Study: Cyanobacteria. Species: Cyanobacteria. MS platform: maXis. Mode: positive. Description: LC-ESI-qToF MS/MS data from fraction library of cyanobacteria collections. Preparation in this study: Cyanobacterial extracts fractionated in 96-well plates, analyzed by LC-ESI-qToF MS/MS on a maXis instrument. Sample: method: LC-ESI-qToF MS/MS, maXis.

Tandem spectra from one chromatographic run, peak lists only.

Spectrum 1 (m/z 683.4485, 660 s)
peak_mz	I(rel)
109.0992	422
158.9640	999
226.9510	869
333.1922	406
481.8814	439
515.8876	422
523.1047	447
557.0261	398
566.8770	479
597.3176	463

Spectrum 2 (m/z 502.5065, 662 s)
peak_mz	I(rel)
134.0964	295
184.8888	440
226.9525	999
252.8751	327
265.9837	302
320.8617	823
353.7986	321
361.1134	346
457.2747	346
500.5164	886

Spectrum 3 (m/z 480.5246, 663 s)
peak_mz	I(rel)
228.2310	547
229.2361	527
256.2634	999
271.3199	291
279.0886	276
284.2946	728
342.3692	341
441.2961	793
442.3007	377
478.0576	296

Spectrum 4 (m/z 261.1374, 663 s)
peak_mz	I(rel)
55.0378	461
119.0883	602
161.1257	653
187.0605	448
258.2790	474
259.1109	999
259.2829	563

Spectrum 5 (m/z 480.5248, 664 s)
peak_mz	I(rel)
102.0980	141
119.0843	144
222.9251	139
228.2343	519
256.2635	999
257.2647	261
284.2979	248
411.2324	157
433.3346	154
441.2944	405

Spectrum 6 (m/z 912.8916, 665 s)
peak_mz	I(rel)
438.4947	239
494.5640	999
495.5667	508
496.5726	112
521.2529	112
579.2719	193
607.2603	132
639.2803	171
640.2857	120
885.5455	134

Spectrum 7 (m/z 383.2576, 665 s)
peak_mz	I(rel)
203.0890	73
247.1255	125
315.2108	137
317.2080	63
342.2211	999
342.2780	78
343.2236	213
344.2242	272
345.2224	177
383.2534	71

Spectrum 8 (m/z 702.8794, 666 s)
peak_mz	I(rel)
158.9625	659
226.9506	999
227.9575	110
252.8741	180
362.9265	288
430.9147	947
431.9068	142
498.9002	241
566.8889	241
669.9745	125

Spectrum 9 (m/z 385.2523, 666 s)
peak_mz	I(rel)
184.8838	95
231.1174	130
259.1497	125
315.2127	240
342.2218	999
343.2208	284
344.2203	516
382.3315	98
383.2257	110
383.2732	91

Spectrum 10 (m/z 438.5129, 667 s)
peak_mz	I(rel)
216.9317	327
242.2910	402
321.8644	471
357.8463	389
371.1598	999
406.7115	327
412.2975	371
424.2601	327
435.2252	327
436.7805	358

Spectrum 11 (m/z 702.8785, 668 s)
peak_mz	I(rel)
158.9635	265
226.9524	999
271.0784	158
294.9427	126
362.9264	336
430.9151	648
498.9024	133
566.8832	196
669.9592	147
699.3973	202

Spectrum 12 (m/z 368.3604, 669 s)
peak_mz	I(rel)
158.9659	99
252.8813	104
282.3175	996
283.3198	388
308.3303	173
308.7234	108
324.3206	97
324.7893	101
326.3414	999
327.3471	138
